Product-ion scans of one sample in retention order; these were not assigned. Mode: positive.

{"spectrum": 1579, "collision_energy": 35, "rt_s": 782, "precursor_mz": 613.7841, "mz_values": [355.1199, 357.1445, 397.1241, 415.4777, 453.3386, 454.7751, 571.0030, 578.1681, 595.2515, 596.5702, 605.1249], "intensity_values": [56, 46, 41, 19, 23, 17, 20, 100, 61, 31, 73]}

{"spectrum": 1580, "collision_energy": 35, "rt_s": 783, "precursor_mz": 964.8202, "mz_values": [885.5494, 925.7968], "intensity_values": [56, 100]}

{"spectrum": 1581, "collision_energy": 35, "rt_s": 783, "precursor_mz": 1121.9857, "mz_values": [324.8719, 473.8391, 652.0151, 667.2004, 766.1732, 778.2512, 779.2485, 857.9944, 878.2076, 889.8875, 890.9066, 970.1084, 989.9381, 991.0088, 1057.9288], "intensity_values": [2, 2, 7, 2, 11, 15, 3, 7, 25, 10, 2, 4, 100, 11, 6]}

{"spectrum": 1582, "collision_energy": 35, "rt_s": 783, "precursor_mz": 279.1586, "mz_values": [124.9971, 149.0090, 159.7966, 161.1668, 166.8904, 172.9721, 204.8277, 220.7838, 225.0803, 232.8036, 234.8793, 235.8800, 237.1399, 238.0630, 243.1277, 249.9177, 261.0513, 274.9781], "intensity_values": [2, 9, 2, 3, 18, 2, 100, 2, 3, 3, 3, 6, 4, 3, 2, 5, 24, 2]}

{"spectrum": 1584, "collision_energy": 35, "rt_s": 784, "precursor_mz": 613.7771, "mz_values": [311.3705, 586.7950, 596.1956], "intensity_values": [86, 77, 100]}

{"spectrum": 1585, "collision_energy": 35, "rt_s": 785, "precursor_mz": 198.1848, "mz_values": [66.9983, 68.9840, 81.1039, 82.9597, 92.9360, 97.0853, 100.1022, 107.1373, 108.9911, 110.8836, 121.0441, 123.0297, 125.0969, 135.0138, 139.1800, 151.1138, 157.0081, 179.9396], "intensity_values": [15, 20, 18, 100, 26, 30, 34, 53, 20, 32, 78, 25, 17, 16, 11, 14, 83, 35]}

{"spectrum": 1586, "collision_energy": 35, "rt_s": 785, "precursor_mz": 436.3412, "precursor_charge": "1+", "mz_values": [166.8417, 315.3262, 390.9853, 401.1041, 407.2545, 413.1440], "intensity_values": [4, 6, 100, 8, 6, 10]}

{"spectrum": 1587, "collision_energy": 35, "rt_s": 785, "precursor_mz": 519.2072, "mz_values": [281.1340, 307.2079, 426.6826, 447.2988, 483.3840, 499.0457], "intensity_values": [100, 35, 18, 47, 19, 15]}

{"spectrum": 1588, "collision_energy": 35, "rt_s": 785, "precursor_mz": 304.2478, "mz_values": [198.9408, 258.8838, 262.8083, 263.7978, 281.8341, 285.7711, 286.9282], "intensity_values": [11, 26, 24, 6, 13, 7, 100]}

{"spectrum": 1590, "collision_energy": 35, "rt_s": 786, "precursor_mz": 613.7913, "mz_values": [264.8966, 455.0332, 572.0212, 594.8605, 598.8271], "intensity_values": [46, 52, 100, 15, 85]}

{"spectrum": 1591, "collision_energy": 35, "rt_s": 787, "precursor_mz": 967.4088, "mz_values": [836.6528, 915.7365, 929.7724, 931.7822, 938.4172, 948.5864], "intensity_values": [14, 47, 34, 12, 65, 100]}

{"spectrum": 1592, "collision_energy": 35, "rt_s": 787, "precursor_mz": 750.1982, "mz_values": [358.1032], "intensity_values": [100]}

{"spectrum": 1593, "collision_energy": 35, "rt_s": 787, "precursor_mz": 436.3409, "mz_values": [271.2159, 372.2490, 391.1588, 391.9184, 392.7282, 394.9515, 405.2738], "intensity_values": [5, 3, 100, 3, 4, 8, 9]}

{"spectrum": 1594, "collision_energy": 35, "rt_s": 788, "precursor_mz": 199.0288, "mz_values": [68.9599, 80.9900, 82.9283, 95.0176, 96.9181, 99.9001, 106.9074, 111.0531, 114.0249, 121.0275, 122.9648, 124.9359, 126.0670, 128.0295, 139.1379, 157.8814, 163.1194, 181.0242], "intensity_values": [11, 6, 32, 22, 27, 7, 11, 22, 6, 13, 5, 8, 5, 6, 6, 100, 10, 31]}

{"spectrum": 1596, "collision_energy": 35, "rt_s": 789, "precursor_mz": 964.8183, "mz_values": [862.0770, 894.7330, 923.1364, 943.4985], "intensity_values": [100, 24, 36, 95]}

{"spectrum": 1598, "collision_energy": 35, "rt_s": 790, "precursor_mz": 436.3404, "mz_values": [256.8714, 290.2204, 348.1150, 390.9819, 400.1134, 418.3658, 419.4585], "intensity_values": [4, 4, 3, 100, 4, 5, 6]}

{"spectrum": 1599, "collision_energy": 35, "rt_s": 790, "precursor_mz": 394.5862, "mz_values": [217.8904, 262.7592, 265.0462, 274.1226, 311.0347, 346.9765, 357.2547, 376.2524, 377.3582, 380.0843], "intensity_values": [20, 26, 18, 33, 41, 38, 100, 45, 88, 15]}

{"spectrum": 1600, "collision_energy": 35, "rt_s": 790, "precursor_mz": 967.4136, "mz_values": [897.9722, 948.9799], "intensity_values": [21, 100]}

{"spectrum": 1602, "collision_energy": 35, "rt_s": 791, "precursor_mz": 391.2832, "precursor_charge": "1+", "mz_values": [149.1212, 150.0655, 167.0685, 167.9389, 227.1231, 260.0763, 261.3116, 278.9742, 279.9807, 345.6829, 351.7150, 361.7341, 374.0255, 375.1474], "intensity_values": [100, 57, 14, 3, 3, 9, 9, 12, 33, 3, 6, 3, 7, 19]}

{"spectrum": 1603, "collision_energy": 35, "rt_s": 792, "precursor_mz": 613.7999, "mz_values": [309.0032, 353.1572, 427.5167, 481.5353, 493.2399, 532.7829, 567.4047, 570.7704], "intensity_values": [44, 21, 99, 26, 30, 30, 46, 100]}

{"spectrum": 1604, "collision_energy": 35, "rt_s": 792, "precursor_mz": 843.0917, "mz_values": [796.3188, 797.4012, 799.7978, 803.3176, 807.3838, 823.9338], "intensity_values": [22, 64, 15, 100, 98, 68]}

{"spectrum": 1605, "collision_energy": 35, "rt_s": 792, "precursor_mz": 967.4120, "mz_values": [948.8748, 949.4825], "intensity_values": [34, 100]}

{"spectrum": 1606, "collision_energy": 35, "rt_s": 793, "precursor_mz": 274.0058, "mz_values": [111.9648, 173.2083, 186.0275, 201.9844, 202.9029, 227.2573, 228.2431, 232.8139, 245.9363, 247.0588, 256.1639, 264.7870], "intensity_values": [6, 6, 6, 9, 10, 15, 16, 70, 30, 9, 100, 18]}

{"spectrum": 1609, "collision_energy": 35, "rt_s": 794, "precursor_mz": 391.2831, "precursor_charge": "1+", "mz_values": [148.9830, 149.8983, 167.0243, 168.0237, 257.9468, 261.7526, 266.0086, 267.2408, 278.9998, 279.9737, 291.9792, 316.1496, 346.0464, 347.0883, 351.2703, 361.4322, 375.2732, 376.9830], "intensity_values": [100, 26, 8, 13, 3, 12, 6, 3, 2, 44, 6, 5, 9, 3, 3, 3, 37, 14]}

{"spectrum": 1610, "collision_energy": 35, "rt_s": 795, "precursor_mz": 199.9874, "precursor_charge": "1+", "mz_values": [158.9247, 182.0724], "intensity_values": [100, 4]}

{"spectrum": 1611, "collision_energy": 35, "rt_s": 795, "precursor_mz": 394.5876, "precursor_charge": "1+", "mz_values": [209.0918, 223.9581, 228.2465, 273.1726, 283.0626, 309.2969, 327.7403, 336.3857, 339.0984, 341.2355, 342.7017, 348.0530, 349.2062, 353.2142, 354.1781, 366.0017, 376.2803, 377.1442], "intensity_values": [67, 96, 38, 59, 21, 28, 22, 31, 51, 30, 24, 22, 31, 95, 36, 30, 90, 100]}

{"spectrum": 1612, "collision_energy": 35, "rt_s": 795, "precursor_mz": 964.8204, "mz_values": [815.2137, 918.5632], "intensity_values": [22, 100]}

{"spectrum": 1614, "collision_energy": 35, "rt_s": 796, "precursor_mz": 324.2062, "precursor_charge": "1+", "mz_values": [212.0480, 268.2407], "intensity_values": [2, 100]}

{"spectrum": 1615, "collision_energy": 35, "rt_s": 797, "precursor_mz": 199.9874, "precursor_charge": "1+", "mz_values": [158.9238, 182.0785], "intensity_values": [100, 2]}

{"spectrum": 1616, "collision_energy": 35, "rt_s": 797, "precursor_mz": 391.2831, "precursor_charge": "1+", "mz_values": [113.9329, 148.9255, 150.0519, 166.9720, 260.8529, 278.7037, 279.9273, 348.2039, 351.2143, 374.3587, 375.1895], "intensity_values": [2, 71, 40, 16, 12, 17, 100, 2, 5, 4, 15]}

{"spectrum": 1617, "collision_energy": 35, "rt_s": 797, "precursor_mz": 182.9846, "mz_values": [141.9301], "intensity_values": [100]}

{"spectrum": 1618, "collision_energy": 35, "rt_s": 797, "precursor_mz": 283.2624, "mz_values": [82.9510, 88.8874, 96.9424, 98.8614, 132.9788, 135.1668, 164.9716, 169.1516, 213.0230, 219.2586, 225.2467, 242.1631, 247.2491, 251.8705, 253.7545, 255.2785, 260.1537, 265.2596], "intensity_values": [8, 6, 6, 4, 9, 7, 12, 7, 6, 14, 9, 11, 62, 5, 6, 10, 8, 100]}

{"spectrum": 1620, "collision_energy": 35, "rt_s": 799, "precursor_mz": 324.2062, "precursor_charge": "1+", "mz_values": [212.1405, 268.2357], "intensity_values": [3, 100]}

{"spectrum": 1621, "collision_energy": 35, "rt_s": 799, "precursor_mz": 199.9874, "mz_values": [158.8524], "intensity_values": [100]}

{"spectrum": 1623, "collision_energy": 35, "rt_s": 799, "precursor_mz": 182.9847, "mz_values": [95.0448, 105.0519, 120.9317, 122.1267, 123.1135, 127.0815, 133.1190, 137.0514, 138.9604, 147.0811, 156.0264, 159.8291, 161.8738, 164.9510], "intensity_values": [5, 8, 8, 6, 55, 3, 7, 12, 25, 19, 8, 100, 10, 96]}

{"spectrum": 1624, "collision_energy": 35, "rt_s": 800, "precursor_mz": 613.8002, "mz_values": [281.0147, 374.8510, 415.1981, 455.1154, 571.0369, 581.2781, 584.9404, 590.2299, 596.8672, 606.9227], "intensity_values": [40, 98, 17, 58, 46, 65, 46, 100, 27, 27]}

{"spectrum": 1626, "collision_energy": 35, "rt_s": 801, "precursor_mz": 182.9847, "mz_values": [141.9246, 165.0210], "intensity_values": [100, 2]}

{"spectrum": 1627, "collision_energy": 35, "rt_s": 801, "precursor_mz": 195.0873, "mz_values": [88.9687, 133.0356, 137.9413, 150.9924, 153.8473, 176.9992], "intensity_values": [7, 15, 100, 3, 10, 8]}

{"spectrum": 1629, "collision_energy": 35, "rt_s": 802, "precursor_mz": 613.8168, "mz_values": [184.8970, 221.0936, 344.7142, 358.1366, 397.1898, 454.9307, 491.2041, 532.6198, 569.4039, 596.5305, 599.8008], "intensity_values": [25, 18, 22, 29, 35, 42, 20, 51, 100, 84, 29]}

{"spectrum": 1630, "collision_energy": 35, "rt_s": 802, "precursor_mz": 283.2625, "mz_values": [95.0113, 121.0160, 122.9871, 132.9509, 142.9348, 151.1569, 170.9809, 177.1652, 184.8920, 195.0735, 198.8950, 225.0013, 238.0374, 239.0538, 241.7914, 262.7876, 265.1209, 267.9799], "intensity_values": [6, 4, 4, 9, 3, 4, 4, 11, 5, 4, 5, 8, 4, 6, 56, 3, 100, 5]}

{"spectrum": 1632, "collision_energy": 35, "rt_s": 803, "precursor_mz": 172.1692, "mz_values": [130.9484, 137.0193, 148.8168, 153.9246, 154.9507], "intensity_values": [100, 3, 5, 20, 8]}

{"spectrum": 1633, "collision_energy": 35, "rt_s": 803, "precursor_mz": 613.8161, "mz_values": [333.0017, 358.9231, 371.1479, 415.4320, 459.0568, 473.2511, 551.5226, 552.4985, 571.8654, 608.5269], "intensity_values": [60, 75, 25, 44, 64, 61, 75, 37, 25, 100]}

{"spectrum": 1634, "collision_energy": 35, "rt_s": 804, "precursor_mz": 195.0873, "mz_values": [88.9757, 108.8931, 133.0808, 138.0082, 149.1361, 151.0900, 153.8555, 167.0728, 176.9972], "intensity_values": [7, 2, 5, 100, 2, 9, 4, 3, 15]}

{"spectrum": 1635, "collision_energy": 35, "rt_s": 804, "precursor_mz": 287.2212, "mz_values": [90.9056, 111.1190, 125.0284, 159.0472, 160.9339, 163.0757, 175.0583, 187.1564, 188.9425, 213.1733, 215.2419, 223.0130, 225.0056, 226.0654, 241.2525, 246.8776, 256.7521, 269.1814], "intensity_values": [9, 11, 28, 12, 34, 100, 25, 12, 17, 11, 21, 20, 82, 23, 14, 53, 11, 96]}

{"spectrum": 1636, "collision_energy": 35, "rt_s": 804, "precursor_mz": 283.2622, "mz_values": [88.9722, 110.9076, 121.0162, 123.0287, 133.0620, 141.0793, 155.1304, 156.8938, 163.0268, 177.0453, 181.2232, 223.1573, 237.0441, 241.2473, 242.0121, 247.1823, 251.9917, 265.1672], "intensity_values": [7, 10, 11, 12, 16, 5, 8, 12, 9, 22, 11, 5, 34, 24, 64, 53, 9, 100]}

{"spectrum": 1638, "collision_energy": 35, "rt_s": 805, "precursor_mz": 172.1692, "mz_values": [102.0816, 106.8653, 114.8945, 125.8359, 128.0788, 136.0586, 141.9123, 143.8822, 151.0491, 153.9070, 155.0367, 157.0906, 160.9540, 162.8007], "intensity_values": [2, 7, 3, 17, 8, 6, 2, 3, 9, 100, 11, 5, 5, 12]}

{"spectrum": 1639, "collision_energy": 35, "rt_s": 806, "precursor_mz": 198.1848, "mz_values": [69.0723, 70.9046, 80.8844, 82.9087, 92.9065, 95.0297, 96.9200, 107.0176, 108.9672, 111.0895, 114.1063, 120.9756, 128.0894, 139.0569, 142.1438, 156.8806, 163.1514, 179.9523], "intensity_values": [19, 9, 16, 42, 29, 15, 70, 28, 11, 20, 10, 30, 21, 13, 9, 100, 14, 15]}

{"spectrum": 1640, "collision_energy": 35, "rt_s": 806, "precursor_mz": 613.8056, "mz_values": [306.7466, 414.8495, 427.0987, 441.3683, 454.9835, 532.6375, 539.1907, 553.7501, 558.2403, 561.7372, 567.6539, 570.8222, 575.4118, 577.8868, 580.2881, 586.1163, 588.7673, 596.9955], "intensity_values": [30, 5, 10, 45, 20, 34, 14, 14, 39, 16, 36, 18, 100, 14, 20, 34, 17, 54]}

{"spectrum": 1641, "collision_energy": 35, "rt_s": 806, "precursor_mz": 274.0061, "mz_values": [125.9580, 148.0275, 182.8424, 186.1416, 201.1155, 216.7716, 225.0983, 226.1777, 232.9298, 238.1357, 239.2605, 243.8400, 251.2851, 256.1159], "intensity_values": [13, 45, 26, 41, 42, 13, 34, 39, 45, 100, 63, 7, 13, 50]}

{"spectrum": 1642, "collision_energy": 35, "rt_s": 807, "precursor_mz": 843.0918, "mz_values": [250.2690, 255.4504, 458.4348, 823.8249], "intensity_values": [100, 43, 31, 100]}

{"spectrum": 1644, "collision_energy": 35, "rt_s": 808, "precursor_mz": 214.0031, "mz_values": [157.9826, 172.8126, 196.0386], "intensity_values": [3, 100, 2]}

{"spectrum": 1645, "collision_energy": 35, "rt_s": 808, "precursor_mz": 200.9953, "mz_values": [159.8639, 182.9881], "intensity_values": [100, 3]}

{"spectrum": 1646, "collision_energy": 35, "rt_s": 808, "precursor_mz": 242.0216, "mz_values": [148.1420, 149.1006, 151.9693, 153.1758, 169.0272, 171.1425, 185.1476, 186.2410, 195.9499, 197.2183, 198.0057, 200.9917, 208.9973, 210.0533, 214.0646, 214.9873, 221.1796, 225.1626], "intensity_values": [12, 8, 7, 6, 9, 5, 7, 17, 5, 16, 20, 100, 15, 93, 49, 7, 26, 17]}

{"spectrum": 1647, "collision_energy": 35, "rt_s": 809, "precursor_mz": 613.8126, "mz_values": [269.1910, 300.7476, 308.8821, 455.3746, 473.4890, 490.7045, 532.6606, 551.8417, 570.5977, 572.1392, 574.3050, 575.8609, 586.6808, 595.6528, 597.7153, 602.1787], "intensity_values": [20, 20, 12, 100, 19, 48, 47, 30, 56, 21, 90, 40, 44, 46, 23, 82]}

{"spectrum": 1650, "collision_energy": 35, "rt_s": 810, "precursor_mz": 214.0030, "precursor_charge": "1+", "mz_values": [172.8852], "intensity_values": [100]}

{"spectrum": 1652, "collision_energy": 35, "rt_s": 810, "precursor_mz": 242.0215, "mz_values": [140.9951, 141.9164, 152.9479, 160.1677, 182.1118, 184.0764, 185.0413, 198.8149, 210.0212, 224.1938, 224.8882], "intensity_values": [23, 17, 37, 11, 15, 19, 36, 20, 100, 14, 37]}

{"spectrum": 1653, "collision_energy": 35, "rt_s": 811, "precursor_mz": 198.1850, "mz_values": [68.9518, 78.9469, 81.0038, 82.8945, 93.0193, 95.0027, 96.9198, 99.9247, 107.1201, 109.1028, 111.0293, 114.0557, 121.0333, 125.0428, 128.0949, 135.0573, 156.9480, 180.0895], "intensity_values": [24, 21, 30, 45, 29, 39, 100, 32, 31, 16, 28, 20, 47, 20, 18, 21, 54, 63]}

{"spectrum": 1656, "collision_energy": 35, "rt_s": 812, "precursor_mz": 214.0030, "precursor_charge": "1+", "mz_values": [172.8371], "intensity_values": [100]}

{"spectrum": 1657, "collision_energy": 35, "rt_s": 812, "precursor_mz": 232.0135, "mz_values": [145.9134, 184.0363, 191.0128, 200.7624, 214.1407, 220.0675], "intensity_values": [2, 5, 100, 3, 11, 8]}

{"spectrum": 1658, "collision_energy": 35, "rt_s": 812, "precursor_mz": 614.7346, "mz_values": [285.9007, 334.2842, 357.1633, 397.3152, 427.1835, 468.9889, 473.0351, 511.1326, 529.4395, 561.6324, 567.5386, 568.7517, 579.2775, 596.3799, 597.8597, 599.7130, 600.8544], "intensity_values": [14, 16, 10, 18, 39, 26, 17, 26, 100, 81, 17, 39, 8, 45, 23, 8, 21]}

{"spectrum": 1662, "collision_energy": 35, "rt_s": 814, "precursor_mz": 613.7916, "mz_values": [200.1635, 357.1221, 448.2469, 568.0329, 595.3192, 596.0508, 598.9383], "intensity_values": [20, 41, 13, 47, 46, 43, 100]}

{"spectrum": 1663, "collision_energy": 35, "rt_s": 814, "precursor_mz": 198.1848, "mz_values": [66.9234, 69.0309, 81.0469, 82.9618, 92.9462, 95.0637, 96.8603, 99.9559, 107.0618, 109.0466, 110.9869, 114.0445, 120.9465, 125.0084, 128.0676, 134.9538, 136.8669, 180.1366], "intensity_values": [22, 23, 90, 80, 20, 38, 100, 42, 45, 18, 54, 19, 95, 31, 46, 28, 21, 30]}

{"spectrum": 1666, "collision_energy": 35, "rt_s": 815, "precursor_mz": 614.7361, "mz_values": [211.7512, 256.3050, 275.0414, 372.9652, 398.1777, 489.0328, 500.2583, 533.1294, 584.4717, 591.9711, 597.3257, 600.0259, 600.7864], "intensity_values": [58, 23, 74, 24, 15, 53, 66, 61, 74, 100, 16, 58, 22]}

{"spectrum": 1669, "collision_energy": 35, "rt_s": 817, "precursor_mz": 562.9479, "mz_values": [201.1058, 409.1938, 484.6928, 544.3856], "intensity_values": [67, 100, 71, 98]}

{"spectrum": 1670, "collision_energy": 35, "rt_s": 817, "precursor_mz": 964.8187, "mz_values": [950.1600], "intensity_values": [100]}

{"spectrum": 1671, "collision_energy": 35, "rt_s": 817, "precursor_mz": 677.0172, "mz_values": [506.3325, 630.9101, 632.9679, 639.3727, 649.6221, 656.5515, 658.9890, 670.1309], "intensity_values": [100, 34, 10, 61, 41, 25, 66, 25]}

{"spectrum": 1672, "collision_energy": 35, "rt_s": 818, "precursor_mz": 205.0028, "mz_values": [149.0044, 157.0509, 159.0317, 160.9874, 164.0554, 172.9907, 176.9647, 186.9686], "intensity_values": [33, 7, 100, 29, 20, 99, 17, 55]}

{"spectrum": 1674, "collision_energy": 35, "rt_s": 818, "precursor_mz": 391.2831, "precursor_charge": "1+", "mz_values": [148.9729, 150.0184, 166.9846, 203.0947, 260.9999, 262.1579, 278.9593, 280.0214, 303.2831, 306.1667, 316.1797, 334.2569, 346.2271, 359.9547, 361.1075, 363.9227, 374.1549, 375.1683], "intensity_values": [100, 40, 31, 3, 9, 5, 39, 58, 34, 10, 6, 2, 5, 14, 4, 3, 35, 3]}

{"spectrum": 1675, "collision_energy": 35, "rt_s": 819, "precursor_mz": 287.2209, "mz_values": [125.0967, 161.0800, 163.0135, 194.9149, 199.1507, 209.1807, 225.0623, 243.9601, 245.8302, 248.7513, 257.0014, 257.7527, 260.1354, 263.8047, 267.0346, 269.1600, 273.2096, 275.2776], "intensity_values": [5, 6, 12, 7, 12, 5, 14, 6, 100, 4, 9, 6, 5, 18, 10, 73, 24, 13]}

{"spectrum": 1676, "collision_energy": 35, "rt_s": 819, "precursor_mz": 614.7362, "mz_values": [167.1671, 227.2331, 349.3495, 357.2333, 468.8892, 552.7408, 557.3732, 564.5064, 569.0416, 572.3081, 579.1362, 593.8521, 597.4879], "intensity_values": [28, 33, 100, 21, 20, 8, 30, 11, 31, 20, 10, 88, 39]}

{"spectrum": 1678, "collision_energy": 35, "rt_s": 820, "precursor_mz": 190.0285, "mz_values": [149.1445, 157.9538, 159.9014, 162.1543, 172.0770, 173.0659], "intensity_values": [4, 100, 3, 3, 4, 3]}

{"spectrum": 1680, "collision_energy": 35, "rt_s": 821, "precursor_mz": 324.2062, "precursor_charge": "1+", "mz_values": [212.1337, 268.1199], "intensity_values": [3, 100]}

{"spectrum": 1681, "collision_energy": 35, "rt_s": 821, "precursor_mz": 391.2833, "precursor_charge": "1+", "mz_values": [121.0603, 149.0585, 149.9596, 166.7933, 167.7923, 260.3171, 261.7408, 279.0489, 280.0412, 332.9539, 346.1841, 350.9810, 351.8968, 355.8900, 370.3460, 375.0408, 376.9513, 383.4414], "intensity_values": [6, 100, 45, 27, 13, 22, 17, 24, 25, 6, 7, 14, 8, 6, 7, 5, 7, 17]}

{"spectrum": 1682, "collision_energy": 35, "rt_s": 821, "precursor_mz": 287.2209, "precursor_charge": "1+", "mz_values": [128.0937, 148.9993, 157.1330, 161.1210, 171.0222, 199.0409, 201.1476, 214.0023, 215.0560, 222.9000, 224.9297, 241.0008, 245.2681, 246.1154, 247.0023, 266.2807, 269.1981, 270.2086], "intensity_values": [18, 20, 36, 22, 33, 35, 17, 17, 18, 27, 66, 36, 68, 44, 29, 80, 100, 18]}

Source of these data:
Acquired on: LTQ-FT (Thermo Fisher Scientific)
This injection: blank injection
Project: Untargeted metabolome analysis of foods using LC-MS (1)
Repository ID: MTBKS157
